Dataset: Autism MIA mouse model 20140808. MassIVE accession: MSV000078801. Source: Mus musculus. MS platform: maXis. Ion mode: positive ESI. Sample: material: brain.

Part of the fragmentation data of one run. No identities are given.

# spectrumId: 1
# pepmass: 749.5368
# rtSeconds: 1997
749.540 / 999,
146.982 / 837,
184.073 / 733,
408.788 / 599,
385.273 / 590,
173.152 / 542,
279.111 / 542,
117.062 / 533,
564.685 / 523,
386.275 / 514,
569.450 / 514,
178.096 / 504,
226.148 / 476,
606.631 / 476,
276.182 / 457,
230.142 / 438,
549.508 / 438,
603.671 / 438,
571.480 / 428,
323.238 / 419,
693.965 / 419,
547.398 / 409,
694.447 / 409,
580.300 / 400,
724.840 / 400,
190.152 / 390,
307.006 / 390,
476.299 / 390
END

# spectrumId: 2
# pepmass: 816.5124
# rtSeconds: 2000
816.508 / 999,
184.073 / 855,
337.966 / 506,
754.531 / 465,
328.248 / 459,
814.557 / 424,
674.527 / 404,
814.669 / 390,
695.144 / 370,
260.163 / 349,
318.057 / 342,
267.156 / 329,
153.088 / 322,
293.708 / 322,
239.136 / 308,
308.044 / 308,
679.442 / 308,
303.181 / 301,
117.103 / 294,
166.065 / 287,
449.195 / 287,
576.502 / 287,
133.101 / 280,
159.143 / 280,
562.273 / 274,
794.630 / 274,
814.490 / 267,
550.500 / 260
END

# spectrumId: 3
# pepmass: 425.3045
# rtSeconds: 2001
343.197 / 999,
425.306 / 941,
361.192 / 918,
95.050 / 674,
387.264 / 651,
184.073 / 604,
345.197 / 604,
423.338 / 604,
232.926 / 593,
162.953 / 581,
355.339 / 569,
107.049 / 558,
417.306 / 558,
365.148 / 546,
50.898 / 511,
331.207 / 500,
326.848 / 488,
422.759 / 488,
382.941 / 476,
383.158 / 465,
316.934 / 453,
259.983 / 441,
384.939 / 441,
216.976 / 430,
382.252 / 430,
288.919 / 418,
197.046 / 407,
200.976 / 407
END

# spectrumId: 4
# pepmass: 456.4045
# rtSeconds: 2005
181.032 / 999,
386.736 / 983,
313.228 / 937,
385.748 / 937,
131.083 / 890,
419.128 / 890,
252.902 / 874,
454.225 / 828,
314.278 / 812,
389.067 / 812,
434.206 / 812,
162.974 / 749,
385.896 / 734,
403.354 / 718,
412.305 / 718,
165.082 / 703,
317.189 / 703,
395.759 / 687,
403.718 / 687,
436.695 / 687,
192.951 / 671,
387.245 / 671,
413.319 / 655,
400.846 / 640,
144.970 / 624,
394.775 / 593,
313.274 / 577,
372.165 / 577
END

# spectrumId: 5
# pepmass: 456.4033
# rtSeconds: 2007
456.402 / 999,
368.202 / 453,
367.126 / 445,
395.795 / 445,
313.196 / 437,
163.022 / 429,
283.252 / 429,
144.104 / 414,
345.232 / 406,
385.747 / 406,
265.271 / 398,
313.262 / 390,
378.893 / 390,
391.144 / 390,
242.921 / 382,
378.115 / 382,
388.855 / 382,
436.795 / 375,
121.096 / 359,
339.203 / 359,
385.306 / 359,
411.264 / 359,
176.874 / 343,
260.907 / 343,
405.249 / 343,
387.851 / 336,
386.748 / 328,
327.125 / 320
END

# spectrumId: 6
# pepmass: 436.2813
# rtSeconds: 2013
136.948 / 999,
414.314 / 898,
151.048 / 880,
161.128 / 880,
318.171 / 880,
394.743 / 880,
389.227 / 847,
184.068 / 830,
218.187 / 796,
98.984 / 779,
135.005 / 779,
264.271 / 762,
330.192 / 762,
386.764 / 762,
211.146 / 728,
148.971 / 711,
120.063 / 694,
247.251 / 694,
267.091 / 694,
406.752 / 694,
415.112 / 660,
302.898 / 643,
327.229 / 643,
385.263 / 626,
313.911 / 610,
367.200 / 610,
392.250 / 576,
154.984 / 559
END

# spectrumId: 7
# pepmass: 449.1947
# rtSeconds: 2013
357.239 / 999,
314.045 / 904,
409.488 / 904,
398.757 / 770,
228.984 / 729,
394.759 / 702,
408.801 / 702,
419.170 / 702,
269.097 / 648,
424.257 / 648,
156.043 / 621,
323.234 / 621,
437.273 / 607,
447.291 / 607,
446.263 / 580,
321.207 / 554,
413.145 / 554,
425.177 / 554,
337.217 / 540,
342.121 / 526,
271.208 / 513,
362.380 / 486,
394.115 / 486,
136.098 / 472,
238.952 / 472,
313.270 / 459,
313.967 / 459,
328.918 / 459
END

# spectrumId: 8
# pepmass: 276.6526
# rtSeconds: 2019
184.075 / 999,
136.929 / 639,
226.942 / 326,
228.979 / 313,
167.045 / 287,
269.152 / 265,
158.932 / 252,
265.132 / 248,
268.190 / 248,
108.990 / 235,
172.966 / 235,
268.147 / 230,
112.990 / 226,
158.031 / 226,
118.924 / 221,
138.964 / 217,
142.049 / 217,
154.945 / 213,
203.939 / 213,
121.074 / 209,
130.022 / 209,
267.933 / 209,
104.110 / 204,
91.977 / 195,
172.947 / 195,
195.973 / 195,
237.929 / 195,
206.988 / 187
END

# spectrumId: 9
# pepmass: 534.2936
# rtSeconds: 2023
534.290 / 999,
104.107 / 514,
496.326 / 314,
492.250 / 287,
510.253 / 287,
497.327 / 275,
513.276 / 239,
259.970 / 227,
476.223 / 223,
184.076 / 207,
327.110 / 199,
361.265 / 199,
478.314 / 199,
336.097 / 195,
513.778 / 191,
136.930 / 187,
210.967 / 187,
303.088 / 187,
450.211 / 187,
527.790 / 187,
482.749 / 179,
505.214 / 175,
192.951 / 171,
223.265 / 171,
194.975 / 167,
507.227 / 167,
371.092 / 163,
372.887 / 163
END

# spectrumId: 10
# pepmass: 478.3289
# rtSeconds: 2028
433.238 / 999,
476.278 / 894,
313.268 / 520,
339.289 / 351,
314.281 / 347,
219.785 / 287,
460.292 / 246,
125.002 / 214,
195.005 / 214,
308.296 / 214,
323.198 / 214,
163.151 / 210,
196.996 / 210,
198.969 / 205,
476.372 / 205,
434.239 / 201,
310.180 / 187,
178.938 / 182,
446.204 / 182,
166.049 / 173,
340.290 / 173,
184.076 / 169,
315.738 / 164,
337.283 / 164,
379.303 / 164,
476.819 / 164,
350.167 / 160,
435.233 / 160
END

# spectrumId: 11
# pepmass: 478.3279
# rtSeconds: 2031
339.292 / 999,
476.271 / 843,
433.232 / 742,
313.280 / 553,
313.258 / 402,
165.011 / 318,
313.333 / 307,
240.047 / 301,
168.973 / 296,
464.915 / 296,
104.113 / 290,
146.010 / 290,
147.832 / 290,
195.008 / 285,
120.971 / 279,
277.147 / 279,
309.298 / 279,
293.203 / 273,
314.276 / 273,
353.274 / 273,
161.128 / 268,
221.992 / 268,
476.059 / 268,
135.012 / 257,
258.309 / 246,
162.948 / 240,
176.985 / 234,
139.109 / 223
END

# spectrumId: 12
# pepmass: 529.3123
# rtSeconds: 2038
387.285 / 999,
119.082 / 622,
510.290 / 573,
184.073 / 503,
204.041 / 496,
518.330 / 496,
438.272 / 440,
339.300 / 433,
109.104 / 419,
286.924 / 405,
318.937 / 398,
189.169 / 391,
504.151 / 391,
511.014 / 391,
203.048 / 384,
331.227 / 384,
162.021 / 377,
121.100 / 370,
342.323 / 370,
163.042 / 356,
340.292 / 356,
146.992 / 349,
125.000 / 343,
135.121 / 343,
524.279 / 343,
253.972 / 335,
478.335 / 335,
203.176 / 328
END

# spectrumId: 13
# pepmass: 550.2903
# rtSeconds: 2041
413.303 / 999,
550.285 / 870,
508.260 / 516,
547.373 / 503,
385.240 / 419,
395.269 / 412,
184.075 / 380,
548.262 / 380,
426.841 / 354,
323.209 / 335,
191.928 / 329,
403.882 / 329,
499.257 / 322,
282.109 / 309,
311.162 / 303,
385.709 / 297,
394.767 / 290,
458.996 / 290,
527.489 / 290,
543.242 / 284,
547.339 / 277,
137.093 / 271,
427.265 / 271,
498.595 / 271,
548.396 / 271,
185.138 / 264,
195.007 / 264,
387.288 / 264
END

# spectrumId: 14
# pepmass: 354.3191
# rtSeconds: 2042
264.265 / 999,
184.073 / 674,
313.287 / 633,
332.136 / 583,
288.943 / 508,
332.324 / 500,
277.158 / 491,
331.300 / 466,
342.128 / 450,
297.163 / 433,
207.069 / 416,
136.019 / 408,
336.192 / 408,
317.767 / 400,
131.083 / 391,
240.229 / 391,
127.096 / 375,
288.899 / 375,
247.214 / 366,
239.250 / 358,
253.285 / 341,
239.146 / 333,
340.174 / 333,
259.026 / 325,
268.142 / 325,
169.144 / 316,
147.079 / 308,
240.103 / 308
END

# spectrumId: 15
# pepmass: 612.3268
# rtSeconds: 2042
544.332 / 999,
184.081 / 562,
545.349 / 562,
339.292 / 539,
273.170 / 500,
540.202 / 468,
369.218 / 437,
445.805 / 429,
146.984 / 421,
518.228 / 421,
522.241 / 406,
525.217 / 375,
174.124 / 367,
223.063 / 351,
337.185 / 351,
98.899 / 343,
557.798 / 343,
199.000 / 336,
441.207 / 336,
502.934 / 336,
523.369 / 336,
505.216 / 328,
566.279 / 328,
219.161 / 320,
510.278 / 320,
558.336 / 320,
570.232 / 320,
384.250 / 312
END

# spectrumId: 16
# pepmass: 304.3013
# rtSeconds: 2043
212.237 / 999,
304.297 / 861,
290.160 / 818,
200.999 / 712,
192.052 / 702,
203.031 / 574,
91.053 / 521,
105.067 / 510,
176.975 / 510,
240.084 / 510,
292.142 / 510,
278.162 / 500,
302.209 / 489,
158.968 / 478,
281.161 / 478,
184.071 / 468,
195.100 / 468,
226.187 / 457,
172.940 / 425,
187.072 / 425,
261.094 / 425,
302.222 / 404,
141.056 / 393,
285.153 / 393,
242.302 / 383,
242.101 / 372,
241.090 / 361,
248.993 / 351
END

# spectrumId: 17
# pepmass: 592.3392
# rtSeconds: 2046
592.345 / 999,
104.111 / 619,
184.076 / 582,
590.330 / 435,
424.810 / 411,
507.299 / 398,
548.892 / 392,
426.321 / 386,
590.384 / 362,
126.007 / 355,
547.309 / 343,
423.769 / 337,
146.980 / 325,
210.929 / 313,
409.290 / 306,
487.205 / 306,
133.090 / 300,
365.391 / 294,
447.263 / 294,
143.008 / 276,
309.306 / 276,
393.219 / 276,
483.254 / 276,
258.047 / 270,
162.948 / 264,
166.067 / 264,
578.356 / 257,
505.237 / 251
END

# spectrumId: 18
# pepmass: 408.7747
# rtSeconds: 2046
331.223 / 999,
311.189 / 978,
293.183 / 967,
309.176 / 967,
184.069 / 936,
367.189 / 904,
295.183 / 736,
313.204 / 736,
405.886 / 652,
262.764 / 641,
320.733 / 641,
394.754 / 610,
162.137 / 599,
176.029 / 599,
123.113 / 579,
234.135 / 579,
386.756 / 568,
184.116 / 558,
314.260 / 558,
336.177 / 558,
223.105 / 547,
290.161 / 536,
203.144 / 505,
162.948 / 484,
395.343 / 484,
110.971 / 473,
315.173 / 473,
403.750 / 473
END

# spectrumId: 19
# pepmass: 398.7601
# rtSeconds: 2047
321.206 / 999,
339.222 / 948,
311.182 / 771,
295.193 / 576,
313.211 / 576,
340.226 / 557,
331.238 / 550,
293.183 / 506,
377.238 / 398,
316.916 / 386,
162.946 / 367,
319.190 / 360,
142.021 / 348,
398.755 / 348,
184.076 / 329,
388.255 / 322,
343.151 / 303,
357.237 / 303,
125.007 / 297,
256.014 / 291,
334.088 / 291,
371.283 / 291,
176.116 / 285,
299.189 / 285,
331.210 / 285,
337.201 / 285,
379.323 / 285,
314.221 / 278
END

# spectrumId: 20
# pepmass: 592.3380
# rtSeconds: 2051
104.107 / 999,
592.331 / 983,
184.074 / 831,
534.262 / 567,
165.095 / 512,
533.264 / 496,
574.142 / 431,
181.003 / 424,
224.137 / 416,
371.234 / 408,
158.119 / 400,
392.738 / 392,
75.912 / 384,
187.113 / 384,
240.094 / 384,
402.157 / 384,
590.504 / 384,
529.285 / 368,
541.311 / 368,
457.328 / 360,
133.092 / 352,
489.239 / 352,
158.955 / 336,
338.903 / 336,
520.284 / 336,
545.339 / 328,
522.356 / 320,
588.052 / 320
END

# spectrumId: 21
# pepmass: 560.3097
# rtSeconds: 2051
560.306 / 999,
184.071 / 669,
187.126 / 578,
475.218 / 559,
298.086 / 532,
426.213 / 522,
552.331 / 513,
303.209 / 477,
390.276 / 422,
539.287 / 422,
476.307 / 403,
501.245 / 394,
539.818 / 394,
323.084 / 385,
431.195 / 385,
520.992 / 385,
401.173 / 367,
240.917 / 358,
339.291 / 358,
125.006 / 348,
133.088 / 339,
162.953 / 339,
321.004 / 339,
339.203 / 339,
185.065 / 330,
415.302 / 330,
238.927 / 321,
558.380 / 321
END

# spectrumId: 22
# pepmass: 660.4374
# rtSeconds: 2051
544.337 / 999,
658.379 / 729,
485.273 / 621,
191.129 / 520,
504.359 / 466,
545.344 / 445,
527.214 / 425,
217.128 / 405,
513.301 / 405,
178.109 / 392,
531.341 / 392,
658.864 / 385,
119.000 / 378,
290.002 / 378,
364.039 / 378,
172.112 / 371,
129.091 / 365,
146.981 / 365,
372.035 / 358,
568.315 / 358,
187.113 / 351,
237.160 / 344,
453.809 / 337,
565.054 / 337,
658.460 / 337,
149.056 / 331,
211.157 / 324,
425.281 / 324
END

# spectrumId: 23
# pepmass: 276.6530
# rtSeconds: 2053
109.102 / 999,
216.941 / 872,
270.923 / 872,
215.175 / 836,
154.942 / 799,
256.055 / 799,
184.079 / 745,
181.016 / 618,
210.975 / 581,
184.006 / 563,
195.993 / 527,
222.016 / 472,
234.166 / 327
END

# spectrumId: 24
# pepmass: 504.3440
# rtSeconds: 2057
363.278 / 999,
502.287 / 999,
371.938 / 970,
240.087 / 790,
499.709 / 775,
433.741 / 746,
420.187 / 731,
175.138 / 716,
109.100 / 701,
120.966 / 686,
200.069 / 686,
204.140 / 686,
192.893 / 671,
386.153 / 641,
195.011 / 626,
299.157 / 626,
471.333 / 626,
339.216 / 597,
382.932 / 597,
384.354 / 582,
415.184 / 582,
290.164 / 566,
268.718 / 552,
306.156 / 552,
321.221 / 552,
339.279 / 552,
241.105 / 537,
295.239 / 537
END

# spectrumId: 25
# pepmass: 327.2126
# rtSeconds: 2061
327.215 / 999,
306.180 / 460,
240.146 / 416,
240.099 / 398,
278.941 / 371,
325.311 / 371,
290.893 / 345,
281.151 / 327,
288.936 / 327,
325.135 / 327,
324.132 / 274,
325.250 / 265,
226.007 / 248,
280.115 / 239,
290.194 / 230,
278.247 / 203,
279.739 / 203,
199.117 / 168,
255.136 / 150,
73.986 / 53,
79.979 / 53
END

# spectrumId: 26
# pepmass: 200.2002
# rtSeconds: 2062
200.199 / 999,
156.966 / 635,
174.967 / 321,
150.978 / 317,
176.970 / 261,
160.992 / 214,
178.985 / 214,
157.968 / 210,
188.981 / 210,
196.988 / 197,
134.943 / 193,
148.978 / 193,
144.140 / 189,
105.079 / 180,
158.033 / 176,
158.972 / 176,
147.963 / 171,
182.098 / 167,
181.985 / 163,
94.889 / 150,
161.062 / 150,
125.006 / 146,
114.948 / 141,
130.966 / 133,
103.049 / 124,
175.971 / 124,
174.009 / 120,
197.991 / 99
END

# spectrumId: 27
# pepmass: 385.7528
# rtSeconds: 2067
163.017 / 999,
311.188 / 717,
309.163 / 570,
293.176 / 502,
164.118 / 372,
331.277 / 361,
331.209 / 350,
273.255 / 322,
329.203 / 322,
295.207 / 310,
294.195 / 305,
147.050 / 288,
245.095 / 277,
313.203 / 271,
142.021 / 265,
327.222 / 265,
385.755 / 265,
121.102 / 260,
291.164 / 260,
137.027 / 254,
290.032 / 254,
308.104 / 248,
372.280 / 248,
153.017 / 243,
335.266 / 243,
314.217 / 237,
327.258 / 237,
328.147 / 237
END

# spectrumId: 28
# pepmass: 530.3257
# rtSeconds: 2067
389.305 / 999,
184.068 / 224,
473.274 / 224,
105.065 / 215,
194.997 / 215,
391.289 / 210,
382.820 / 205,
390.298 / 205,
217.163 / 201,
249.046 / 201,
390.337 / 196,
510.223 / 196,
263.267 / 187,
527.900 / 187,
331.230 / 177,
408.257 / 177,
506.838 / 173,
147.125 / 168,
227.993 / 168,
358.298 / 168,
399.323 / 168,
307.204 / 163,
342.290 / 159,
390.731 / 154,
168.983 / 149,
337.210 / 149,
509.294 / 149,
263.751 / 145
END

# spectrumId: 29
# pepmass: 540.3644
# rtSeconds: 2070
538.322 / 999,
398.767 / 755,
165.172 / 731,
220.986 / 682,
534.481 / 682,
540.362 / 634,
317.664 / 621,
471.757 / 621,
491.988 / 609,
332.970 / 597,
504.330 / 597,
485.250 / 573,
498.485 / 573,
309.176 / 548,
528.741 / 548,
371.253 / 536,
422.301 / 536,
522.505 / 536,
339.214 / 524,
349.293 / 524,
146.983 / 500,
327.132 / 500,
497.348 / 500,
521.532 / 500,
103.067 / 487,
129.045 / 487,
150.963 / 487,
308.121 / 487
END

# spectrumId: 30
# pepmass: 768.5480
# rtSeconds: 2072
146.982 / 999,
627.536 / 546,
760.590 / 515,
331.878 / 507,
286.184 / 484,
184.076 / 453,
246.145 / 438,
359.173 / 423,
177.112 / 415,
184.113 / 415,
148.094 / 400,
164.012 / 400,
478.336 / 392,
523.113 / 392,
163.146 / 384,
205.147 / 384,
267.927 / 384,
750.377 / 384,
297.173 / 377,
626.520 / 377,
147.108 / 369,
201.109 / 369,
240.189 / 369,
395.260 / 369,
435.267 / 369,
486.323 / 369,
752.524 / 369,
395.323 / 361
END

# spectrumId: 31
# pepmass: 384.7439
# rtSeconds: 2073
309.167 / 999,
309.191 / 486,
184.066 / 460,
384.740 / 433,
313.198 / 406,
293.176 / 315,
154.966 / 310,
267.127 / 305,
311.187 / 305,
378.800 / 294,
309.680 / 278,
350.208 / 278,
372.295 / 278,
372.269 / 267,
332.106 / 262,
124.999 / 246,
294.185 / 246,
373.772 / 240,
169.053 / 235,
297.190 / 235,
188.145 / 230,
207.100 / 230,
292.159 / 224,
312.193 / 224,
331.213 / 208,
288.929 / 203,
302.251 / 203,
293.316 / 192
END

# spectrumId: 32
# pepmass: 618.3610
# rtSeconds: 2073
472.820 / 999,
230.148 / 983,
133.083 / 876,
465.550 / 814,
175.136 / 783,
199.100 / 768,
179.116 / 753,
191.790 / 737,
512.899 / 737,
242.171 / 722,
425.269 / 722,
361.044 / 707,
570.284 / 707,
177.110 / 676,
351.232 / 676,
531.240 / 645,
363.292 / 614,
295.216 / 584,
414.306 / 584,
336.228 / 568,
526.215 / 568,
572.246 / 568,
559.248 / 553,
239.949 / 538,
314.281 / 538,
397.061 / 538,
431.900 / 538,
487.228 / 538
END

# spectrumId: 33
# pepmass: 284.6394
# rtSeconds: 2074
136.967 / 999,
154.939 / 999,
183.117 / 799,
219.184 / 699,
172.945 / 685,
228.973 / 685,
250.142 / 671,
137.011 / 657,
175.144 / 642,
283.044 / 642,
118.917 / 614,
261.251 / 585,
136.928 / 557,
252.127 / 557,
155.038 / 542,
215.187 / 542,
167.035 / 528,
174.153 / 528,
203.144 / 528,
234.172 / 528,
162.946 / 514,
197.052 / 514,
230.993 / 457,
201.188 / 442,
192.951 / 428,
225.138 / 414,
261.142 / 400,
230.230 / 371
END

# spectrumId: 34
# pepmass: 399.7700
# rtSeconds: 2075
339.222 / 999,
331.212 / 944,
200.990 / 922,
321.206 / 889,
178.993 / 670,
303.001 / 648,
388.027 / 637,
386.771 / 615,
163.016 / 604,
313.190 / 593,
337.206 / 582,
219.882 / 571,
311.178 / 571,
381.300 / 560,
95.082 / 549,
205.064 / 549,
287.241 / 549,
399.767 / 549,
131.088 / 527,
162.964 / 516,
189.790 / 516,
297.259 / 505,
368.373 / 505,
381.199 / 505,
311.206 / 494,
346.274 / 494,
365.334 / 494,
135.116 / 483
END

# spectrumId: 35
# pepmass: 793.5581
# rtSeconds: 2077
184.070 / 999,
545.350 / 485,
522.367 / 443,
651.547 / 419,
374.258 / 383,
478.949 / 365,
479.322 / 365,
487.257 / 365,
184.102 / 329,
159.130 / 317,
578.781 / 317,
727.426 / 311,
167.124 / 305,
422.280 / 305,
521.286 / 299,
133.090 / 287,
283.027 / 281,
291.208 / 281,
436.262 / 281,
475.227 / 281,
605.535 / 281,
173.128 / 275,
195.119 / 275,
246.139 / 275,
614.614 / 275,
173.063 / 269,
789.570 / 269,
746.948 / 263
END

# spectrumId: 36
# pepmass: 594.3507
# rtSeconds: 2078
594.351 / 999,
184.070 / 768,
273.860 / 529,
294.185 / 512,
133.099 / 444,
140.063 / 435,
576.449 / 435,
349.140 / 427,
451.245 / 418,
524.219 / 418,
163.017 / 410,
104.105 / 393,
221.152 / 393,
281.184 / 393,
425.830 / 393,
550.278 / 393,
530.328 / 384,
283.007 / 376,
482.375 / 376,
591.394 / 376,
146.979 / 367,
313.266 / 359,
524.305 / 359,
547.267 / 359,
147.101 / 350,
213.100 / 350,
391.301 / 350,
458.927 / 341
END

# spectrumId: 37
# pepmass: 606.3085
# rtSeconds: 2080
604.340 / 999,
193.108 / 841,
144.075 / 802,
155.018 / 802,
104.107 / 697,
323.216 / 697,
363.279 / 671,
475.192 / 671,
475.236 / 671,
560.831 / 618,
456.324 / 605,
457.149 / 605,
236.979 / 591,
588.239 / 578,
124.997 / 565,
205.176 / 565,
351.239 / 565,
379.729 / 565,
136.913 / 552,
545.327 / 539,
395.759 / 526,
545.370 / 526,
253.218 / 513,
537.233 / 513,
339.228 / 500,
357.242 / 500,
451.651 / 500,
463.240 / 500
END

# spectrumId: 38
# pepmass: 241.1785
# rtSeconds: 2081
241.178 / 999,
177.987 / 394,
210.133 / 386,
222.752 / 363,
239.109 / 356,
202.103 / 340,
201.911 / 310,
184.073 / 303,
217.036 / 272,
174.899 / 227,
209.068 / 174,
159.967 / 45
END

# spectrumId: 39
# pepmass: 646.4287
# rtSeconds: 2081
544.341 / 999,
485.261 / 447,
386.228 / 412,
397.248 / 401,
231.137 / 383,
340.391 / 378,
367.214 / 360,
159.148 / 343,
629.937 / 337,
110.020 / 331,
116.098 / 331,
330.966 / 331,
334.208 / 331,
437.818 / 325,
545.329 / 325,
643.423 / 325,
498.049 / 320,
503.227 / 320,
112.898 / 314,
305.968 / 314,
193.136 / 308,
190.045 / 296,
525.235 / 296,
644.901 / 296,
147.102 / 290,
195.122 / 290,
333.198 / 290,
478.339 / 290
END

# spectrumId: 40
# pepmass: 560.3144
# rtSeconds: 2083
475.197 / 999,
518.287 / 882,
211.791 / 778,
389.306 / 661,
312.173 / 635,
457.187 / 623,
510.286 / 597,
544.331 / 597,
180.957 / 584,
503.241 / 584,
534.311 / 584,
546.509 / 584,
261.277 / 571,
326.183 / 558,
395.763 / 558,
518.251 / 558,
339.254 / 545,
209.073 / 532,
362.304 / 532,
376.752 / 532,
519.246 / 532,
147.096 / 519,
313.267 / 519,
104.105 / 506,
425.827 / 506,
528.334 / 506,
502.220 / 493,
339.280 / 480
END

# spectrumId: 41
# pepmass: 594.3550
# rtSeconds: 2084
594.361 / 999,
167.978 / 807,
146.979 / 684,
184.071 / 592,
524.273 / 515,
239.142 / 469,
149.985 / 423,
381.751 / 415,
591.405 / 415,
231.024 / 407,
389.303 / 407,
592.379 / 392,
109.098 / 377,
464.945 / 377,
509.981 / 369,
270.282 / 361,
430.266 / 346,
133.087 / 338,
426.266 / 338,
502.349 / 338,
464.208 / 330,
592.258 / 323,
187.145 / 315,
403.298 / 315,
179.113 / 307,
308.107 / 307,
326.905 / 307,
503.771 / 307
END

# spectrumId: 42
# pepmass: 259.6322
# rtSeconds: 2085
136.932 / 999,
172.950 / 503,
228.973 / 479,
229.165 / 479,
151.036 / 447,
217.155 / 447,
236.945 / 430,
192.992 / 414,
167.058 / 406,
154.941 / 398,
225.185 / 382,
187.148 / 366,
226.132 / 357,
237.007 / 357,
102.922 / 349,
180.946 / 333,
229.117 / 317,
140.928 / 309,
210.972 / 309,
243.017 / 309,
257.249 / 309,
198.918 / 244,
199.920 / 244,
120.923 / 235,
258.091 / 227,
98.903 / 195
END

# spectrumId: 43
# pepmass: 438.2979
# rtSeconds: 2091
438.298 / 999,
266.282 / 232,
284.287 / 230,
420.283 / 198,
184.078 / 161,
267.291 / 117,
290.171 / 113,
255.047 / 109,
349.237 / 106,
378.864 / 104,
306.692 / 100,
367.248 / 100,
223.146 / 96,
262.735 / 96,
280.081 / 96,
183.108 / 93,
195.083 / 93,
395.256 / 93,
285.301 / 91,
381.751 / 89,
387.276 / 89,
193.119 / 87,
251.102 / 87,
367.191 / 87,
124.014 / 85,
155.004 / 85,
291.853 / 85,
308.205 / 85
END

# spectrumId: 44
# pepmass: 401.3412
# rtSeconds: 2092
145.101 / 999,
313.203 / 769,
319.189 / 758,
339.227 / 703,
275.244 / 669,
281.157 / 659,
383.327 / 648,
98.070 / 637,
371.252 / 582,
213.193 / 571,
121.113 / 560,
329.286 / 560,
331.186 / 560,
337.239 / 549,
184.071 / 538,
335.230 / 538,
357.231 / 538,
226.165 / 527,
393.838 / 527,
251.184 / 505,
321.212 / 505,
321.256 / 483,
337.202 / 483,
294.198 / 472,
332.215 / 472,
346.049 / 472,
141.079 / 461,
189.073 / 461
END

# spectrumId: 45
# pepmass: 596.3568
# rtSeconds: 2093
184.073 / 999,
209.128 / 492,
548.840 / 492,
552.340 / 478,
544.340 / 471,
282.199 / 450,
147.103 / 421,
131.111 / 371,
417.924 / 364,
570.281 / 364,
572.703 / 357,
176.985 / 335,
594.327 / 328,
125.002 / 300,
192.843 / 293,
232.101 / 293,
297.684 / 285,
534.361 / 285,
449.229 / 278,
484.260 / 278,
122.093 / 271,
283.024 / 264,
115.074 / 257,
340.218 / 257,
349.155 / 257,
408.156 / 257,
443.021 / 257,
410.260 / 250
END

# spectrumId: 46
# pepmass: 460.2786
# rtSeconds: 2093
417.238 / 999,
460.276 / 933,
399.228 / 710,
290.120 / 388,
382.213 / 368,
230.154 / 329,
214.094 / 315,
337.338 / 315,
401.384 / 315,
319.193 / 302,
398.953 / 302,
418.251 / 302,
93.071 / 296,
458.459 / 289,
184.068 / 283,
434.268 / 283,
399.271 / 270,
423.319 / 256,
316.768 / 250,
458.208 / 250,
395.984 / 243,
425.322 / 243,
109.102 / 237,
195.000 / 230,
397.676 / 217,
416.994 / 210,
422.334 / 210,
124.993 / 204
END

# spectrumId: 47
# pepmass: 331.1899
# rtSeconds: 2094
331.187 / 999,
276.170 / 930,
281.151 / 633,
218.869 / 554,
124.081 / 514,
329.207 / 504,
125.009 / 485,
176.135 / 475,
184.081 / 475,
307.232 / 475,
240.266 / 445,
104.109 / 435,
180.219 / 425,
245.111 / 425,
294.202 / 425,
180.962 / 406,
240.097 / 406,
275.198 / 376,
287.164 / 376,
322.113 / 376,
136.930 / 366,
181.983 / 366,
241.272 / 366,
224.980 / 356,
281.324 / 336,
151.078 / 326,
271.067 / 326,
289.162 / 326
END

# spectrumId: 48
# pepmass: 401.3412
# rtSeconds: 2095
339.221 / 999,
383.331 / 579,
321.214 / 537,
181.045 / 495,
379.935 / 479,
384.343 / 470,
287.768 / 453,
285.307 / 437,
162.948 / 428,
189.158 / 428,
357.220 / 403,
185.135 / 395,
305.169 / 395,
313.228 / 395,
357.250 / 386,
229.190 / 378,
175.152 / 369,
253.196 / 361,
265.265 / 353,
131.022 / 344,
313.191 / 344,
384.312 / 344,
95.077 / 327,
149.075 / 327,
271.090 / 327,
214.173 / 319,
311.211 / 319,
319.175 / 319
END

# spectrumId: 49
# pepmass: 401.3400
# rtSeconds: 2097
401.338 / 999,
357.229 / 555,
383.334 / 547,
197.088 / 428,
365.235 / 428,
159.113 / 404,
291.167 / 404,
163.011 / 380,
322.232 / 380,
371.245 / 380,
380.311 / 380,
321.212 / 365,
109.102 / 357,
270.154 / 357,
186.137 / 349,
337.221 / 349,
384.338 / 349,
107.086 / 341,
165.085 / 341,
340.324 / 341,
104.103 / 333,
273.252 / 333,
295.192 / 325,
311.990 / 317,
338.200 / 317,
162.951 / 309,
297.238 / 309,
340.229 / 309
END

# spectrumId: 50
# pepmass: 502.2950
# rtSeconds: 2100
314.281 / 999,
339.288 / 744,
478.795 / 611,
443.263 / 601,
187.017 / 571,
434.748 / 571,
357.227 / 540,
104.115 / 530,
140.959 / 520,
451.207 / 510,
500.301 / 510,
154.954 / 500,
358.163 / 500,
432.755 / 489,
118.926 / 459,
478.288 / 459,
499.349 / 448,
124.997 / 438,
357.859 / 418,
340.299 / 408,
499.820 / 408,
104.110 / 398,
342.168 / 398,
381.257 / 398,
399.207 / 398,
499.314 / 387,
289.250 / 367,
357.674 / 367
END

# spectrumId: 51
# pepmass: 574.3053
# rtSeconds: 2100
572.372 / 999,
184.070 / 773,
389.307 / 467,
513.227 / 452,
135.118 / 423,
132.050 / 416,
570.877 / 416,
131.083 / 379,
155.006 / 365,
239.087 / 365,
313.294 / 365,
104.109 / 357,
173.026 / 350,
407.245 / 350,
320.010 / 335,
423.757 / 335,
552.340 / 335,
136.075 / 328,
555.377 / 321,
572.330 / 321,
386.273 / 314,
334.189 / 306,
388.285 / 306,
440.342 / 306,
293.179 / 299,
443.360 / 299,
532.253 / 299,
97.102 / 292
END
